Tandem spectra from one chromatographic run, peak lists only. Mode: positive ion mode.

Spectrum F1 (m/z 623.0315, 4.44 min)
[623.0316,100],[558.0150,28],[541.0060,9],[540.0037,88],[477.9846,35],[475.9890,20],[457.9798,6],[455.9824,15],[415.9654,11],[413.9708,12],[393.9634,17],[353.9455,4],[351.9490,6],[331.9446,12],[289.9305,5],[125.9660,4]

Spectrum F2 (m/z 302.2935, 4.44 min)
[302.2935,100],[284.2810,20],[280.9290,3],[240.2506,2],[213.1506,2],[173.1134,3],[173.0750,3],[168.9163,2],[148.0570,2],[145.0789,2],[140.8910,2],[136.8949,3],[129.0436,2],[109.0733,2],[106.0599,9],[88.0466,3],[70.0326,2]

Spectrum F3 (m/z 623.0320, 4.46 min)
[623.0316,100],[558.0140,29],[541.0059,9],[540.0042,86],[477.9850,33],[475.9900,18],[457.9788,5],[455.9820,20],[415.9660,11],[413.9698,11],[393.9635,19],[351.9517,5],[333.9406,4],[331.9433,9],[329.9492,4],[289.9309,6]

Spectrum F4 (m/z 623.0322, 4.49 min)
[623.0317,100],[558.0161,32],[541.0069,10],[540.0040,87],[478.9868,5],[477.9849,36],[475.9890,22],[457.9807,6],[455.9821,15],[415.9664,12],[413.9709,14],[395.9607,4],[393.9640,20],[373.9585,4],[353.9452,5],[351.9514,10],[333.9424,4],[331.9439,10],[329.9492,4],[290.9142,4],[289.9309,7],[287.9344,4]

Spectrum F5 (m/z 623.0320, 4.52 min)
[623.0317,100],[559.0150,4],[558.0156,28],[541.0051,11],[540.0035,85],[477.9846,31],[475.9889,17],[457.9769,5],[455.9825,16],[415.9666,12],[413.9700,12],[393.9636,20],[373.9563,4],[353.9466,4],[351.9524,8],[331.9442,10],[329.9490,4],[290.9139,4],[289.9307,6],[269.9256,4]

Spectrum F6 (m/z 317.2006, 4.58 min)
[300.0467,5],[299.0519,13],[281.1746,6],[227.0250,12],[226.0259,20],[225.0256,100],[224.0499,8],[223.0461,16],[207.0133,33],[203.0900,5],[199.1318,5],[183.0955,9],[175.0947,6],[173.1101,7],[171.0978,11],[161.0733,14],[159.0948,8],[147.0919,8],[147.0570,16],[145.0780,14],[143.0636,8],[134.0839,7],[133.0766,17],[131.0607,10],[129.0469,7],[121.0749,12],[121.0399,6],[119.0584,17],[117.0445,9],[109.0402,8],[107.0586,19],[105.0427,13],[95.0561,5],[93.0405,6],[91.0256,7],[81.0405,9]

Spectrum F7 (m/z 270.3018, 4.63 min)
[270.3014,100],[226.2385,2],[198.2007,1],[192.8956,1],[188.8998,1],[187.2033,3],[186.2023,37],[184.1881,3],[158.9086,1],[154.8623,1],[105.0410,3],[102.1009,2]

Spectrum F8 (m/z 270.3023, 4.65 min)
[270.3022,100],[187.2047,4],[186.2021,34],[184.1869,3],[102.1008,4]

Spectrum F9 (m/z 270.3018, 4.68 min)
[270.3023,100],[188.9013,1],[187.2053,6],[186.2017,31],[184.1866,3],[102.1000,2],[85.0710,1]

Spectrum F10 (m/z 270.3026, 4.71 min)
[270.3018,100],[226.2344,3],[217.0615,1],[196.9200,2],[187.2056,5],[186.2030,35],[184.1854,7],[147.0558,1],[132.9041,1],[102.0992,4]

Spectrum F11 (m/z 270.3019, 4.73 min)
[270.3015,100],[226.2357,3],[186.2017,29],[184.1862,6],[160.9040,2],[160.1745,2],[154.9598,2],[102.0994,4],[97.9640,2]

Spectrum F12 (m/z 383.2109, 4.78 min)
[383.2116,100],[381.1901,7],[311.9341,5],[274.8926,8],[270.9442,5],[261.0939,6],[258.9102,5],[199.0939,6],[120.9515,5]

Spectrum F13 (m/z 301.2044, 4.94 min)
[301.2060,25],[237.1488,16],[199.1264,14],[197.1133,12],[187.1287,14],[185.1119,23],[181.0810,16],[175.1267,14],[175.0933,16],[173.1102,34],[171.0946,29],[169.0792,16],[161.1106,41],[159.0957,55],[158.0836,16],[157.0778,32],[155.0639,11],[147.0932,47],[145.0795,78],[143.0625,56],[141.0457,13],[135.0917,12],[133.0758,45],[131.0605,100],[129.0439,33],[128.0353,11],[121.0751,13],[119.0596,42],[117.0440,57],[107.0593,22],[105.0426,65],[95.0557,17],[93.0415,35],[91.0241,46],[81.0402,31],[79.0245,21]

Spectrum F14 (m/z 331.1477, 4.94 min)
[331.1466,100],[316.1565,6],[315.1519,19],[314.1396,11],[313.1347,54],[295.1464,8],[277.1350,18],[259.1207,17],[253.0966,9],[251.1203,7],[251.0383,8],[246.9675,6],[241.1117,12],[233.0982,6],[209.1065,8],[209.0172,10],[202.0348,7],[199.0080,9],[191.0038,24],[189.0277,7],[186.9848,8],[172.9930,42],[169.0319,7],[165.0728,9],[165.0039,7],[157.0785,7],[155.0140,6],[154.9805,56],[153.0006,8],[136.9667,38],[133.0401,6],[122.9854,7],[119.0594,13],[117.0432,7],[93.0398,6],[91.0258,7]

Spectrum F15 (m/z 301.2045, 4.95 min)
[301.2040,57],[223.1317,12],[199.1292,18],[195.0961,15],[187.1272,18],[185.1135,17],[183.0973,13],[173.1125,43],[171.0970,37],[169.0796,24],[161.1109,25],[161.0738,12],[159.0946,70],[157.0791,28],[155.0632,21],[149.0732,12],[147.0941,36],[145.0788,79],[143.0616,34],[135.0926,20],[133.0775,50],[132.0659,12],[131.0603,100],[129.0448,40],[121.0754,14],[119.0597,53],[118.0471,11],[117.0434,74],[109.0737,12],[107.0583,34],[105.0427,65],[95.0577,16],[93.0405,28],[91.0248,68],[81.0388,13],[79.0226,18]

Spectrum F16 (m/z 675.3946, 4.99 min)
[376.1804,4],[375.1756,22],[358.1678,22],[357.1648,100],[340.1567,19],[339.1535,81]

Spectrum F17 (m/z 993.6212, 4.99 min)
[676.3969,6],[675.3929,13],[376.1792,16],[375.1760,63],[363.1818,5],[358.1678,26],[357.1645,100],[340.1564,7],[339.1536,27]

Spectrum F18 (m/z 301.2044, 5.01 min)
[301.2052,39],[199.1317,11],[197.1156,11],[187.1297,12],[187.0940,12],[185.1120,19],[183.0957,20],[181.0792,11],[174.1187,13],[173.1114,55],[173.0764,11],[171.0953,26],[169.0813,26],[161.1113,20],[159.0950,52],[157.0785,35],[155.0624,13],[147.0934,26],[145.0783,90],[143.0619,29],[141.0460,12],[135.0931,15],[133.0767,54],[132.0667,21],[131.0612,100],[129.0449,27],[121.0752,23],[119.0599,69],[117.0437,70],[107.0587,26],[105.0422,71],[95.0572,26],[93.0409,42],[91.0251,73],[81.0395,20],[79.0234,17]

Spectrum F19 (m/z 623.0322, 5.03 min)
[623.0317,100],[558.0146,30],[541.0056,9],[540.0042,85],[477.9859,36],[475.9885,20],[457.9801,6],[455.9817,16],[415.9661,12],[413.9697,12],[393.9637,19],[353.9489,4],[351.9504,7],[331.9440,11],[329.9474,4],[291.9265,4],[290.9153,4],[289.9309,5],[287.9338,4]

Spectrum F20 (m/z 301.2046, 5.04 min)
[301.2027,30],[283.1881,9],[199.1281,9],[195.0991,13],[187.1307,11],[185.1124,20],[183.0961,8],[173.1125,29],[171.0968,17],[169.0802,10],[161.0744,8],[159.0945,46],[158.0870,10],[157.0779,16],[155.0651,11],[149.1084,8],[149.0744,11],[147.0925,26],[146.0813,10],[145.0773,73],[144.0660,8],[143.0615,28],[141.0476,10],[133.0774,24],[131.0607,100],[129.0457,21],[128.0368,9],[121.0750,22],[119.0598,31],[117.0431,50],[107.0582,21],[105.0426,53],[95.0578,19],[93.0414,18],[91.0243,45],[79.0228,11]

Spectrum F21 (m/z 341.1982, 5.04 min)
[341.1964,66],[339.1878,62],[339.1588,30],[324.2183,33],[253.0288,29],[222.1299,27],[195.0392,32],[189.1058,27],[188.8991,36],[186.1136,25],[175.1179,36],[174.0991,36],[173.0746,28],[172.0957,34],[171.0982,46],[161.0957,38],[159.0906,27],[157.0791,43],[149.1050,28],[148.0897,30],[146.0734,36],[134.0710,38],[133.0400,31],[131.0607,100],[129.0448,56],[117.0424,72],[107.0584,47],[105.0428,29],[91.0255,47],[84.0503,33]

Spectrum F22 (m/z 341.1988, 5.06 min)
[341.1974,100],[339.1739,22],[323.1808,42],[265.1230,26],[257.9517,27],[188.8942,31],[185.1096,26],[165.0500,23],[161.1093,24],[155.0626,23],[149.0722,23],[146.0738,42],[131.0605,32],[121.0763,23],[105.0431,56],[93.0369,24],[91.0244,50],[86.9296,22]

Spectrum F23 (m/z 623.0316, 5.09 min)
[623.0316,100],[558.0148,27],[541.0071,9],[540.0038,85],[477.9854,32],[475.9886,20],[457.9802,6],[455.9825,15],[415.9661,12],[413.9704,11],[395.9604,4],[393.9643,18],[353.9465,5],[351.9511,7],[331.9440,10],[291.9283,4],[290.9152,4],[289.9314,6],[287.9345,4],[269.9230,4]

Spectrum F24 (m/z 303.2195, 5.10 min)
[303.2200,17],[231.0748,11],[201.1110,13],[191.0892,11],[189.1439,14],[187.1280,10],[183.0967,21],[173.1142,20],[173.0747,10],[171.0972,19],[161.1106,18],[159.0961,37],[159.0588,16],[157.0790,23],[155.0633,20],[148.9890,11],[147.0937,22],[146.0823,10],[145.0782,53],[143.0633,18],[141.0481,20],[135.0569,10],[133.0765,47],[131.0609,66],[130.9786,10],[129.0455,15],[121.0753,20],[119.0598,64],[117.0430,36],[107.0581,35],[105.0424,100],[95.0575,12],[93.0420,12],[91.0255,49],[81.0404,26],[79.0262,12]

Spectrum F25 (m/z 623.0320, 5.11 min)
[623.0320,100],[558.0150,29],[541.0054,11],[540.0039,86],[478.9795,4],[477.9859,31],[475.9897,21],[457.9799,6],[455.9829,18],[415.9666,13],[413.9712,12],[393.9635,20],[353.9483,4],[351.9503,6],[333.9399,4],[331.9439,13],[291.9275,5],[290.9154,5],[289.9313,6],[287.9350,4],[269.9234,4]

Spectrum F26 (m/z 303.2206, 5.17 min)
[303.2229,50],[257.1749,25],[189.1465,25],[187.0934,29],[185.1138,14],[183.0973,26],[175.1284,23],[173.1115,24],[171.0973,27],[169.0798,22],[161.1120,54],[159.0957,62],[155.0640,28],[149.0734,16],[147.0936,45],[147.0567,16],[145.0776,57],[143.0615,35],[135.0930,15],[133.0766,59],[132.0633,14],[131.0610,69],[129.0441,19],[121.0769,21],[120.0627,21],[119.0602,90],[117.0437,62],[107.0583,19],[105.0425,85],[95.0568,16],[93.0408,38],[92.0304,13],[91.0251,100],[81.0401,32],[79.0241,23],[67.0221,15]

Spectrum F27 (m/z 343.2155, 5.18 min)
[341.2596,17],[341.1689,45],[327.2413,37],[326.2351,100],[325.2038,18],[303.2221,38],[299.2341,21],[298.2436,42],[270.0856,17],[232.1207,17],[231.1207,21],[215.1568,21],[197.1215,18],[192.0820,94],[188.8945,30],[185.1128,17],[174.0698,42],[169.0825,19],[164.0904,25],[162.0658,29],[161.0749,25],[147.0810,23],[146.0740,46],[134.0706,33],[133.0748,33],[131.0633,18],[129.0473,30],[122.0699,21],[121.0750,17],[120.0548,22],[119.0580,21],[117.0438,39],[110.9491,17],[105.0427,20],[97.9399,22],[81.0384,28]

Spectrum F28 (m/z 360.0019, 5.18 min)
[343.1735,4],[342.1734,34],[341.1699,100],[241.0581,4],[223.0448,10],[211.0500,4],[203.0402,4],[193.0334,4],[183.0141,3]

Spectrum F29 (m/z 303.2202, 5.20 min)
[303.2205,40],[257.1759,19],[243.1949,17],[201.1092,26],[191.0883,16],[187.1280,17],[187.0922,32],[183.0968,19],[175.1276,28],[173.1115,22],[173.0761,17],[169.0800,35],[161.1107,27],[161.0741,29],[159.0949,49],[157.0795,24],[155.0623,21],[149.0731,19],[147.0938,22],[145.0776,100],[143.0622,38],[141.0465,36],[135.0565,15],[133.0768,53],[131.0610,93],[129.0450,41],[121.0761,28],[119.0600,58],[117.0437,89],[107.0585,35],[105.0424,87],[95.0571,25],[93.0407,52],[91.0251,96],[81.0394,27],[79.0236,25]

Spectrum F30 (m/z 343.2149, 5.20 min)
[341.1979,17],[341.1689,32],[327.2416,39],[326.2383,100],[325.1998,12],[303.2205,15],[299.2434,27],[298.2419,60],[285.2032,9],[284.2233,24],[216.1227,12],[214.1080,18],[203.1598,12],[202.0338,10],[201.1125,10],[193.0907,12],[192.0845,72],[187.1211,13],[183.0991,9],[180.0810,17],[176.1309,10],[175.1275,19],[174.0702,28],[164.0866,27],[163.1290,10],[162.0705,22],[147.0816,18],[146.0734,52],[134.0714,19],[131.0615,23],[129.0467,12],[124.0539,11],[120.0558,32],[119.0596,9],[95.0539,14],[81.0395,18]

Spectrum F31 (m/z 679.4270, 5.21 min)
[379.1986,4],[378.1936,12],[377.1914,41],[363.1783,3],[361.1856,5],[360.1830,20],[359.1804,100],[357.1649,16],[342.1711,12],[341.1696,44]

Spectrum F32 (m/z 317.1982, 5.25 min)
[317.1985,100],[239.1263,8],[211.1287,9],[199.0944,15],[197.1161,8],[195.0969,15],[185.1126,13],[181.0813,9],[173.1121,18],[173.0754,8],[171.0966,15],[169.0806,13],[161.1116,16],[161.0769,22],[159.0952,16],[159.0579,8],[157.0782,10],[156.0668,11],[149.0729,12],[147.0934,17],[145.0775,36],[143.0612,25],[142.0536,9],[141.0479,10],[133.0759,20],[131.0599,26],[129.0439,16],[121.0761,10],[119.0594,35],[117.0445,26],[107.0581,30],[105.0423,42],[97.0359,9],[95.0567,20],[93.0415,25],[91.0249,26]

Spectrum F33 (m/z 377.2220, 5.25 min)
[377.2212,100],[370.1875,4],[369.1825,12],[357.1616,2],[355.2061,4],[352.1762,9],[351.1738,24],[347.2473,2],[345.1895,2],[340.1891,2],[339.1802,8],[337.1969,4],[334.1596,3],[333.1646,12],[331.2042,3],[319.1816,4],[318.2018,4],[317.1935,4],[306.1328,2],[305.1289,11],[287.1207,14],[273.1232,2],[229.0653,2],[217.0663,3],[209.1322,3],[207.1212,3],[191.9469,2],[171.0988,2],[163.0528,3],[148.9900,2],[147.0925,3],[135.0887,2],[111.0545,2]

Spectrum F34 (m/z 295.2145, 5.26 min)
[277.2039,21],[189.1059,11],[179.1231,96],[167.0852,16],[165.1040,12],[163.0904,28],[161.1101,39],[153.1045,23],[151.0888,79],[149.1105,10],[147.0941,15],[145.0798,11],[143.0629,10],[137.0698,10],[135.0936,42],[133.0763,36],[131.0600,15],[129.0453,12],[121.0759,28],[119.0590,24],[109.0746,34],[109.0375,10],[107.0578,46],[107.0220,13],[105.0428,37],[99.0515,14],[97.0376,18],[95.0573,43],[95.0211,18],[93.0407,100],[91.0254,47],[83.0196,23],[81.0391,40],[81.0038,10],[79.0230,20],[67.0223,11]

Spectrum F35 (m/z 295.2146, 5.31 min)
[277.2016,37],[254.2695,13],[185.1150,14],[179.1225,39],[165.1071,31],[164.0971,11],[163.0896,34],[161.1109,35],[153.1040,39],[152.0934,9],[151.0897,100],[150.1132,11],[147.0937,23],[145.0779,12],[143.0622,10],[137.0721,24],[135.0916,17],[131.0615,11],[129.0445,16],[123.0537,10],[121.0753,15],[119.0603,18],[117.0423,18],[109.0749,22],[107.0578,24],[107.0210,14],[105.0425,39],[99.0524,31],[95.0572,51],[95.0186,10],[93.0403,50],[91.0245,30],[81.0398,29],[81.0041,11],[79.0231,43],[67.0221,24]

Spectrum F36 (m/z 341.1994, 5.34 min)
[341.1984,100],[339.1865,17],[305.1312,7],[255.9856,4],[107.0577,8],[81.0396,4]

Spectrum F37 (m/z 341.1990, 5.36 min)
[341.1988,100],[339.1815,10],[305.1248,4],[287.1223,4],[264.0998,2],[246.1059,2],[242.0602,2],[241.0528,2],[223.0457,2],[214.8997,2],[207.0734,2],[201.0680,2],[157.0782,2],[143.0630,3],[121.0395,2],[91.0224,3]

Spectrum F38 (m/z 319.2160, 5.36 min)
[217.1412,32],[187.0921,33],[185.1117,34],[179.1239,22],[171.0969,15],[170.0865,14],[169.0804,40],[161.0745,28],[159.0945,29],[157.0786,33],[155.0639,22],[154.0557,14],[153.1054,24],[151.0892,100],[147.0953,14],[147.0582,25],[145.0782,62],[143.0618,71],[141.0462,29],[135.0563,23],[133.0776,25],[131.0609,56],[129.0450,54],[128.0368,17],[121.0761,14],[121.0394,25],[119.0599,48],[117.0437,83],[107.0582,22],[105.0426,70],[99.0518,18],[95.0204,17],[93.0408,39],[91.0248,53],[81.0391,22],[79.0233,19]

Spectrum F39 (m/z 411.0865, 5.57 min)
[411.0857,100],[370.1979,4],[357.1776,4],[353.1665,4],[341.1950,5],[340.1800,5],[278.9162,4],[247.0875,5]

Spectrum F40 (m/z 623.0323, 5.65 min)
[623.0312,100],[558.0143,25],[541.0070,10],[540.0038,84],[477.9847,30],[475.9886,17],[457.9767,5],[455.9822,14],[415.9659,10],[413.9693,12],[393.9632,15],[353.9474,4],[351.9499,6],[331.9437,8],[289.9299,5]

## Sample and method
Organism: Cyanobacteria
Instrument: maXis
Preparation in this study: Extracts and SPE fractions; UltiMate 3000 UPLC, Kinetex 1.7 um C18 column (50x2.1 mm), maXis Impact HD Q-TOF with ESI, Bruker.
Sample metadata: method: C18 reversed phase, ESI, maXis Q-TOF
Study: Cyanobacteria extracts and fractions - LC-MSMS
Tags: Cyanobacteria
Accession: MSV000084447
